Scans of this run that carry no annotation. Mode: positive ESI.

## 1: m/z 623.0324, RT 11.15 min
strong (>30%): 393.9763 477.9902 540.0057 558.0128 623.0322
medium (5-30%): 145.0170 225.1003 272.9416 289.9451 311.9497 313.8851 331.9510 371.9550 373.9729 413.9810 415.9775 455.9904 457.9778 476.0073 478.0738 478.9803 602.0587

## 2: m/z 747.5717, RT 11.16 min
strong (>30%): 745.5634 747.5654
medium (5-30%): 117.9631 144.9702 149.1307 169.1078 173.0809 179.1039 334.9214 365.1867 459.3039 477.3228 521.3109 523.3259 523.3522 524.3452 603.0464 633.0701 633.4243 635.4039 635.4583 678.5378

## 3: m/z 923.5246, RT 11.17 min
strong (>30%): 645.2267 923.5269
medium (5-30%): 306.1650 503.2497 551.1995 566.2589 569.2064 585.2189 595.1997 598.2271 599.2254 607.8727 627.2238 628.2374 646.2398 646.3430 647.2366 649.2455 684.2927 720.9849 858.5248 885.0353

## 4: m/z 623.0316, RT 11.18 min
strong (>30%): 393.9666 477.9843 540.0024 623.0388
medium (5-30%): 139.0861 169.0505 174.0913 201.1638 264.9374 267.9426 287.9452 289.9129 311.9496 331.9500 351.9621 415.9815 436.9446 455.9834 456.9984 475.9956 478.9492 558.0194

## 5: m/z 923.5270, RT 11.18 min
strong (>30%): 645.2271 646.2379
medium (5-30%): 247.0722 316.9717 396.1720 486.3519 496.1974 528.2150 551.2047 553.2160 569.2148 584.4153 595.1996 602.2581 614.3890 627.2046 628.2059 629.2328 645.1480 645.3890 647.2585 919.7079

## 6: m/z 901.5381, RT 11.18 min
strong (>30%): 545.2203 573.2264 605.2422 606.2414 623.2559
medium (5-30%): 249.0693 391.9529 448.2717 488.1865 518.2374 538.3430 546.2263 563.2583 622.2381 625.2562 627.1747 835.6177 884.5518 886.5407 887.6078 897.1642 899.9022

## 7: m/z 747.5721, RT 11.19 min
strong (>30%): 747.5724
medium (5-30%): 521.3064 633.4312 634.4283 635.4570 636.4570 745.5545
weak (<5%): 242.0817 347.1855 411.2179 412.2017 473.3326 487.6753 522.3130 523.3062 523.3297 524.3307 637.4656 661.4382 677.5040 743.6072 745.6334

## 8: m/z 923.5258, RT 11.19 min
strong (>30%): 645.2283 923.5219
medium (5-30%): 117.9407 215.0376 359.2862 487.3736 551.2092 552.2375 595.1995 601.2924 614.2464 627.2091 646.2433 647.2282 738.5322 799.5084
weak (<5%): 229.0087 240.9123 570.2483 615.2066 633.0371 896.5419

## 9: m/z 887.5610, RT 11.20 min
strong (>30%): 575.2637 885.5549
medium (5-30%): 175.0297 288.0171 295.1777 390.1710 516.2359 548.2471 549.2388 563.4650 576.2686 593.2828 608.3027 611.2485 701.5189 713.6161 746.0334 753.0197 826.3361 870.5797 884.6965 887.5638

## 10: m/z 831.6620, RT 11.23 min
strong (>30%): 701.5342
medium (5-30%): 97.1031 112.0504 113.1371 158.9638 306.0392 314.2072 319.1584 323.0396 324.1378 391.0621 477.3145 491.3363 495.4497 496.4312 575.5089 672.4894 672.5931 701.4337 702.5461 760.4882 829.5044

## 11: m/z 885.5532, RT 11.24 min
strong (>30%): 263.2378 463.2959 463.3557 487.2482 515.1976 533.3792 575.2633 594.2872 718.4368 733.5032 749.6470 750.3118 759.4871 763.8612 808.6135 817.5740 825.5732 826.5425 828.5418 867.7119 881.7151 883.4839

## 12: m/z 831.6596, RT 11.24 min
strong (>30%): 701.5211
medium (5-30%): 133.1233 159.0653 201.1149 207.1006 240.9124 259.0134 295.1099 304.9814 331.2147 349.2393 439.2160 445.2838 446.3256 502.3755 546.3559 701.4377 702.5374 737.4484 765.5752 828.1406 828.6558

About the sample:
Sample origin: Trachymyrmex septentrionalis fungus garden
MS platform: maXis
Material: fungus garden
Method: C18 UHPLC, maXis Q-TOF ESI
Extract: DCM:MeOH 2:1
Study: 20180213 NSF FGA metadata MassIVE
Tags: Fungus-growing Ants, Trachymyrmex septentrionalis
